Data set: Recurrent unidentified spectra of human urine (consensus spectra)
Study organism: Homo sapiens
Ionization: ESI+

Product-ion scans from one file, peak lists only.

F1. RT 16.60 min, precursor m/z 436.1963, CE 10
260.1639  1 / 436.1963  100

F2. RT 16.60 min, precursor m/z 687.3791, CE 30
102.9225  4 / 132.9602  4 / 158.1694  4 / 175.7876  4 / 187.0885  3 / 215.1037  4 / 235.1550  4 / 245.9503  4 / 284.6859  4 / 305.0785  5 / 315.1305  4 / 327.2239  4 / 417.8307  4 / 459.7757  4 / 495.7230  4 / 511.3296  4 / 638.1646  4 / 687.3785  100

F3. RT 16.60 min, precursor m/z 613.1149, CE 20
318.0521  100

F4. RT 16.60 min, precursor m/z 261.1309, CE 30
180.0613  1 / 261.1309  100

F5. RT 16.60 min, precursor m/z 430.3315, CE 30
85.0277  1 / 102.0907  1 / 113.0228  1 / 141.0176  1 / 170.0596  2 / 177.1266  1 / 178.1300  1 / 210.0333  1 / 217.1583  1 / 218.1615  2 / 235.1692  3 / 236.1726  4 / 254.1826  1 / 255.1567  3 / 269.1069  2 / 273.0410  1 / 314.0444  1 / 430.3313  100

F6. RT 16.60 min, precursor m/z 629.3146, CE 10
629.3141  100

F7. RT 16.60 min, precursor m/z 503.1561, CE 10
243.0758  11 / 269.0916  4 / 285.0860  3 / 285.1019  6 / 295.0709  14 / 309.1016  15 / 311.0652  15 / 325.0966  2 / 327.1121  7 / 353.0915  11 / 370.1031  4 / 384.1340  10 / 386.0974  26 / 400.1289  5 / 410.1135  5 / 428.1238  100 / 429.1270  17 / 503.1550  77

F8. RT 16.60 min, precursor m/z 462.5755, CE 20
136.0759  2 / 179.0857  1 / 198.0223  2 / 255.9955  1 / 296.0703  100 / 297.0736  9 / 315.0437  18 / 324.0489  3 / 334.0175  2 / 352.0279  9 / 370.0383  1 / 420.9757  1

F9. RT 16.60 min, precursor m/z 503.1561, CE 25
144.0435  22 / 170.0592  16 / 194.0593  22 / 243.0756  16 / 249.0652  27 / 283.0707  14 / 285.0864  17 / 285.1016  18 / 309.1015  71 / 311.0652  92 / 325.0966  80 / 327.1121  44 / 353.0916  100 / 354.0952  14 / 382.1181  16 / 400.1283  19 / 410.1133  14 / 428.1234  47

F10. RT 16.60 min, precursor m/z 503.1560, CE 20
144.0435  15 / 170.0592  12 / 194.0592  16 / 243.0758  17 / 249.0653  21 / 285.0863  15 / 285.1016  18 / 295.0708  13 / 309.1015  58 / 311.0652  87 / 325.0966  44 / 327.1121  38 / 353.0916  84 / 354.0953  12 / 400.1287  20 / 410.1132  17 / 428.1237  100 / 429.1269  17

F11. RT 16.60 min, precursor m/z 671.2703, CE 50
97.9915  5 / 98.9753  4 / 116.0019  14 / 116.9858  6 / 134.0124  12 / 207.0692  13 / 224.0958  10 / 225.0799  100 / 242.1064  13 / 243.0904  26 / 248.0960  3 / 265.1223  64 / 266.1062  11 / 267.0902  9 / 281.1168  4 / 283.1328  55 / 284.1172  6 / 301.1432  5

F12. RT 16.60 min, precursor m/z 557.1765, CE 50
85.0276  22 / 118.0643  23 / 130.0643  88 / 135.0433  33 / 143.0722  30 / 149.0590  48 / 158.0593  22 / 161.0590  54 / 163.0746  86 / 170.0593  91 / 249.0778  25 / 251.0934  25 / 260.1064  27 / 263.0935  27 / 264.1012  50 / 278.1170  100 / 280.1328  42 / 306.1120  100

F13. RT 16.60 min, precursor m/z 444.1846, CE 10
259.0786  1 / 444.1842  100

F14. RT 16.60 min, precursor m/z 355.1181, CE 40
56.9649  4 / 81.0337  10 / 91.0576  5 / 97.9916  39 / 116.0021  100 / 134.0127  92 / 152.0228  7 / 200.8944  11 / 218.9048  18 / 224.0960  71 / 230.1062  5 / 242.1066  79 / 265.1225  43 / 266.1065  19 / 281.1175  8 / 283.1332  29 / 284.1172  16 / 308.9001  18

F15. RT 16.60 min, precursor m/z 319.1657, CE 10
301.1548  1 / 319.1659  100

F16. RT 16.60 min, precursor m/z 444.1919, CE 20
174.0296  1 / 178.2140  1 / 251.0918  1 / 268.0619  1 / 268.1084  1 / 309.1126  30 / 315.1291  1 / 318.1178  45 / 327.1229  7 / 373.1425  2 / 377.1001  1 / 382.1471  6 / 435.6782  2 / 439.8445  1 / 444.1915  100

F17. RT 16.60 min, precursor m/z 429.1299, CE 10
253.0975  100 / 253.1401  2 / 253.1801  2 / 429.1300  51

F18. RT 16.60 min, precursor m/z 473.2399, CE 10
297.1674  1 / 413.0537  1 / 432.0245  1 / 437.1121  1 / 473.2393  100

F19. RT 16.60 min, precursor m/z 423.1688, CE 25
171.0806  5 / 181.0651  4 / 182.0728  2 / 187.1078  8 / 189.0466  13 / 189.1235  100 / 199.0315  1 / 217.0417  70 / 247.0943  7 / 247.1310  4 / 335.1174  3 / 423.1662  7

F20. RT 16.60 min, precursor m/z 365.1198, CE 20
122.0267  7 / 125.0959  6 / 151.9833  5 / 153.9989  6 / 177.9990  5 / 195.0255  6 / 212.1278  7 / 241.0310  48 / 244.1000  100 / 245.1034  7 / 246.1157  20 / 275.0702  5 / 283.0389  10 / 301.0495  66 / 302.0532  6 / 319.0600  42 / 325.0956  6 / 365.1196  22

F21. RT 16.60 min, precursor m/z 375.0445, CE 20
159.1171  2 / 178.0325  3 / 199.0734  1 / 208.0286  3 / 226.0391  2 / 237.9849  6 / 255.9956  36 / 274.0062  12 / 279.0118  1 / 279.0907  2 / 296.0707  2 / 334.0174  20 / 352.0281  100 / 366.0438  2 / 370.0386  10 / 375.0446  3

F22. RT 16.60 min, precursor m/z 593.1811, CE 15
178.0325  40 / 355.0704  3 / 417.1467  13 / 532.1280  69 / 593.1803  100

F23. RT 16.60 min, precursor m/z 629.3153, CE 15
629.3142  100

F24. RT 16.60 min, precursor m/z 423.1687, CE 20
171.0806  3 / 187.1077  6 / 189.0465  4 / 189.1235  100 / 217.0415  50 / 247.0944  5 / 247.1319  4 / 335.1172  1 / 363.1125  2 / 423.1688  27

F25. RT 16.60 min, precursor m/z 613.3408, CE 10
613.3405  100

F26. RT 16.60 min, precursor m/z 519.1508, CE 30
132.0439  13 / 170.0596  25 / 185.0466  9 / 194.0597  100 / 249.0657  43 / 257.0551  10 / 261.1020  12 / 313.0970  23 / 315.1123  19 / 325.0969  30 / 341.0918  91 / 342.0952  13 / 343.1078  10 / 369.0867  32 / 398.1134  25 / 416.1238  12 / 426.1089  18 / 444.1203  10

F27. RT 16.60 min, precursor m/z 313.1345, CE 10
91.0542  1 / 137.0599  1 / 149.0233  1 / 230.8905  1 / 248.9005  2 / 269.1435  1 / 308.9001  2 / 313.1341  100

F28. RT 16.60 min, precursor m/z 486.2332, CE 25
85.0260  53 / 93.0674  2 / 121.0989  9 / 149.0940  6 / 159.0268  2 / 167.1047  2 / 243.0484  5 / 251.1262  18 / 252.1293  2 / 261.0590  7 / 311.1141  1 / 311.1815  5 / 320.1329  2 / 329.1258  2 / 329.1621  2 / 371.1733  3 / 427.1608  4 / 486.2329  100

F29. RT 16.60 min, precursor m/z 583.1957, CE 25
86.0958  3 / 88.0387  5 / 112.0752  7 / 233.0262  65 / 234.0294  5 / 235.0419  11 / 259.0421  3 / 276.0687  4 / 294.0790  30 / 318.1155  8 / 320.1309  6 / 322.0739  100 / 323.0772  10 / 344.1307  6 / 407.1631  59 / 408.1663  7 / 409.0585  4 / 498.1056  7

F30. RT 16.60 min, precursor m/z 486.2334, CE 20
85.0261  10 / 121.0990  1 / 149.0941  1 / 243.0480  2 / 251.1263  6 / 261.0590  3 / 309.1656  1 / 311.0878  1 / 311.1147  1 / 311.1462  1 / 311.1817  1 / 329.1256  1 / 371.1736  1 / 427.1608  2 / 439.8428  1 / 441.1426  1 / 459.1527  1 / 486.2329  100

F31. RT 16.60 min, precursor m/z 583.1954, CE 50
69.0685  4 / 73.0269  2 / 84.0793  2 / 85.0271  5 / 86.0951  7 / 88.0380  5 / 112.0744  7 / 159.0427  4 / 187.0378  4 / 191.0150  3 / 193.0307  6 / 203.0691  3 / 205.0307  4 / 218.0021  3 / 233.0257  100 / 234.0292  6 / 235.0412  11 / 259.0411  4

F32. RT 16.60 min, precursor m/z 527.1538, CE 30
170.0597  100 / 171.0632  9 / 208.0213  17 / 245.1070  24 / 257.0596  10 / 265.0582  50 / 267.0740  9 / 283.0391  32 / 283.0542  9 / 301.0493  42 / 311.1176  15 / 319.0601  15 / 333.0996  19 / 340.0902  19 / 358.0708  10 / 408.1317  25 / 434.1117  15 / 509.1432  19

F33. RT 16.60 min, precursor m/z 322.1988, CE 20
97.0645  3 / 107.0099  8 / 158.0598  14 / 233.0265  10 / 242.0481  6 / 251.8889  7 / 263.1254  100 / 264.1285  10 / 266.1172  4 / 276.1021  6 / 280.0521  2 / 281.0476  3 / 281.0696  4 / 294.1124  21 / 294.8941  5 / 304.0969  15 / 305.1021  3 / 322.2021  7

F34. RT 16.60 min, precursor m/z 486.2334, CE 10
441.1426  1 / 445.0787  1 / 486.2330  100

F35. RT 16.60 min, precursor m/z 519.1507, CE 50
132.0440  22 / 170.0596  33 / 184.0751  12 / 185.0466  12 / 194.0596  100 / 198.0546  15 / 210.0546  14 / 249.0656  43 / 269.1074  12 / 285.1018  33 / 287.1177  16 / 297.1016  31 / 313.0969  88 / 314.1004  12 / 315.1129  15 / 323.0812  15 / 325.0973  21 / 341.0918  48

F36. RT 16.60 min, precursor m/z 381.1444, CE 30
109.1007  7 / 118.0646  12 / 130.0648  38 / 135.0437  7 / 149.0593  20 / 161.0594  21 / 163.0750  89 / 170.0597  54 / 189.0542  7 / 205.0844  11 / 260.1069  12 / 264.1018  20 / 278.1174  100 / 279.1210  15 / 280.1331  22 / 288.1018  7 / 306.1123  84 / 307.1155  11

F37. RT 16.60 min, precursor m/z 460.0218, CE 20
197.0105  9 / 275.0214  25 / 277.0370  23 / 278.9834  17 / 293.0321  34 / 295.0477  42 / 297.0270  9 / 311.0427  13 / 319.0115  11 / 337.0221  34 / 339.0376  14 / 355.0329  13 / 356.9943  9 / 375.0050  18 / 418.9948  100 / 419.9983  9 / 437.0056  100 / 438.0088  9

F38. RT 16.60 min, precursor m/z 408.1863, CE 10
197.1159  2 / 215.1265  100 / 216.1300  6 / 231.0979  3 / 232.1530  3 / 233.0257  1 / 233.1152  2 / 322.0739  1 / 343.8805  1 / 367.0674  2 / 368.0187  2 / 373.1489  4 / 408.1920  4

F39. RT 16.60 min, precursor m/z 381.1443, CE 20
118.0647  4 / 130.0648  9 / 149.0592  6 / 163.0750  41 / 169.1220  8 / 170.0597  23 / 205.0842  9 / 205.1211  4 / 252.0866  4 / 264.1017  5 / 273.0309  3 / 278.1174  48 / 279.1208  7 / 280.1332  16 / 296.0479  7 / 306.1123  100 / 307.1156  14 / 381.1453  25

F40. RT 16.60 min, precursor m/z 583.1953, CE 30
85.0269  2 / 86.0949  5 / 88.0378  7 / 112.0743  8 / 203.0690  3 / 233.0256  100 / 234.0290  6 / 235.0410  14 / 259.0413  6 / 276.0679  5 / 294.0785  19 / 318.1148  10 / 320.1309  5 / 322.0735  56 / 323.0767  5 / 344.1302  7 / 407.1626  29 / 409.0586  2

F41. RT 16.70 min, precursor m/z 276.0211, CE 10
122.0577  1 / 252.8964  1 / 253.0739  1 / 276.0206  100

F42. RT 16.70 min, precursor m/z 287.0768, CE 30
85.0283  9 / 155.0329  100 / 287.0767  3

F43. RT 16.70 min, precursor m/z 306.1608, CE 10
60.0627  1 / 62.9511  1 / 70.9007  1 / 145.1893  1 / 148.9370  1 / 241.8695  1 / 259.8800  1 / 264.8861  1 / 264.9209  2 / 265.0528  1 / 265.1226  1 / 282.9149  1 / 282.9319  1 / 283.1326  2 / 283.8719  1 / 288.1261  1 / 298.8967  1 / 306.1602  100

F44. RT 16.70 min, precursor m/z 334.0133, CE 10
224.0212  9 / 251.9606  2 / 269.9720  19 / 287.9826  100 / 292.9877  6 / 305.9931  30 / 310.9984  27 / 329.0092  3

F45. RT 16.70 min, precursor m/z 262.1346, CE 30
77.0054  4 / 84.9600  6 / 94.0323  1 / 116.0527  1 / 125.0531  1 / 137.0601  2 / 138.0626  2 / 163.9002  1 / 166.1221  2 / 178.2249  2 / 193.0152  2 / 239.0599  1 / 239.0956  2 / 239.2114  1 / 262.1338  100

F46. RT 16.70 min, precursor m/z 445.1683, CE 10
56.9729  2 / 200.7947  1 / 241.7441  2 / 251.1645  4 / 269.0768  5 / 269.1364  19 / 273.2454  2 / 278.9063  2 / 307.3167  2 / 323.9324  2 / 371.7814  2 / 409.0812  2 / 427.1065  2 / 445.1674  100

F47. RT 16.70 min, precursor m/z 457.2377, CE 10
192.0516  1 / 223.8989  1 / 227.1121  1 / 260.8029  1 / 308.9137  1 / 342.2028  1 / 355.7175  1 / 396.3668  1 / 411.0399  2 / 429.0489  2 / 430.0497  2 / 437.3759  1 / 457.2380  100

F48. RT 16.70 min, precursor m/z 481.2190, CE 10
106.8855  3 / 109.9348  3 / 129.8341  4 / 176.1347  3 / 195.8783  3 / 305.1010  5 / 305.1860  61 / 317.0947  3 / 339.9320  3 / 343.1110  3 / 349.3409  3 / 356.1337  5 / 377.4261  3 / 406.9208  3 / 436.2733  3 / 440.1087  5 / 441.1060  4 / 481.2182  100

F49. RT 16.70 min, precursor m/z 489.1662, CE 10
51.9284  3 / 61.0398  4 / 122.9759  4 / 192.1804  4 / 213.1244  4 / 248.9269  4 / 287.1033  4 / 291.3112  4 / 294.0609  4 / 313.1627  5 / 331.1439  9 / 331.9345  5 / 356.2358  4 / 429.1416  4 / 448.0133  5 / 466.0244  7 / 471.1544  7 / 489.1653  100

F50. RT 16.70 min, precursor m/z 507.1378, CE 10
111.9454  4 / 200.9641  3 / 212.0616  4 / 234.0765  3 / 235.8093  5 / 275.2681  5 / 295.0830  5 / 297.0989  5 / 313.0949  19 / 331.1051  5 / 355.1067  9 / 373.1169  11 / 387.0954  9 / 392.9744  5 / 479.9701  5 / 482.7181  6 / 489.1256  9 / 507.1380  100

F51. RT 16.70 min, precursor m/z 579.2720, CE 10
112.0303  2 / 155.1934  2 / 167.8081  3 / 178.2276  5 / 182.9148  3 / 196.9594  3 / 327.7251  3 / 330.0690  3 / 346.9728  3 / 346.9961  3 / 394.9508  3 / 410.7973  4 / 425.3695  2 / 579.2707  100

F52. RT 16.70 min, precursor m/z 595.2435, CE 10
62.9383  2 / 66.9472  2 / 99.1033  2 / 115.0108  5 / 138.9729  4 / 158.9196  4 / 178.2253  7 / 201.7810  3 / 207.8170  4 / 261.2422  4 / 279.7699  4 / 307.0445  4 / 323.9954  4 / 505.3801  5 / 517.8525  4 / 551.2530  12 / 595.2437  100

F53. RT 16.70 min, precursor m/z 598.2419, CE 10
58.9987  5 / 98.8995  5 / 283.0960  12 / 284.0950  13 / 332.9007  5 / 345.3977  5 / 375.6768  5 / 440.8643  5 / 483.0450  5 / 510.2616  7 / 535.6930  6 / 554.2517  19 / 565.0949  5 / 594.8863  5 / 598.2430  100

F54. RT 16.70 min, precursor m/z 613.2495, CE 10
81.9719  1 / 135.0988  1 / 173.9488  1 / 193.9883  1 / 209.8527  1 / 224.2433  1 / 238.0990  1 / 249.1351  1 / 259.2560  1 / 263.1769  1 / 294.1963  1 / 345.8993  1 / 372.9675  1 / 399.4004  1 / 401.4537  1 / 512.7711  1 / 588.5482  1 / 613.2443  100

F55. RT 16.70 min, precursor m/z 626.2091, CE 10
79.9817  2 / 89.8952  2 / 92.0054  2 / 94.9959  2 / 98.9281  2 / 108.1139  2 / 199.9186  2 / 255.2476  2 / 276.7168  2 / 311.9300  2 / 342.0208  2 / 416.4401  2 / 426.7163  2 / 450.1763  7 / 482.3566  2 / 606.7301  2 / 614.5600  2 / 626.2088  100

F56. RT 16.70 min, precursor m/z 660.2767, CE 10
71.0861  3 / 71.9670  3 / 74.0831  3 / 127.0135  3 / 176.0705  13 / 266.1200  3 / 281.0843  3 / 309.1799  4 / 359.1586  3 / 392.2950  3 / 418.7422  3 / 472.8615  3 / 484.2035  5 / 484.2437  100 / 541.6472  3 / 642.6390  3

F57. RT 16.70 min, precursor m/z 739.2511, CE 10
112.9185  3 / 191.2284  2 / 205.8081  3 / 237.1026  3 / 271.1656  9 / 272.1691  4 / 293.1483  4 / 294.3099  3 / 434.0574  2 / 485.0658  44 / 486.0490  4 / 487.0657  4 / 487.1029  4 / 563.2183  38 / 604.1669  3 / 658.6376  3 / 691.7263  3 / 739.2512  100

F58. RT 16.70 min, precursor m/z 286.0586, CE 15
89.0596  3 / 173.0104  7 / 174.9899  4 / 178.2265  7 / 189.0054  8 / 191.0213  3 / 227.0210  4 / 245.0324  11 / 245.0699  3 / 262.9286  3 / 263.0424  100 / 263.0960  2 / 268.1551  3 / 277.0577  3 / 280.9050  6 / 281.0532  22 / 281.0714  4 / 286.0582  24

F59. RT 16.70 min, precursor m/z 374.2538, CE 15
58.8902  1 / 63.8883  1 / 105.1005  1 / 113.0075  1 / 171.0804  13 / 200.0636  1 / 244.9154  2 / 247.9457  1 / 267.2301  1 / 275.8866  1 / 293.3656  1 / 295.0373  1 / 332.9558  3 / 347.9788  1 / 355.9889  1 / 356.0442  2 / 357.9146  1 / 374.2538  100

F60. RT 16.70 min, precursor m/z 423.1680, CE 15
67.9361  2 / 125.0373  3 / 169.1218  3 / 178.2246  5 / 184.2249  2 / 187.1078  7 / 189.1234  99 / 217.0413  34 / 247.0951  6 / 297.8454  3 / 324.9500  3 / 363.1119  6 / 399.9628  3 / 410.6938  3 / 423.1685  100
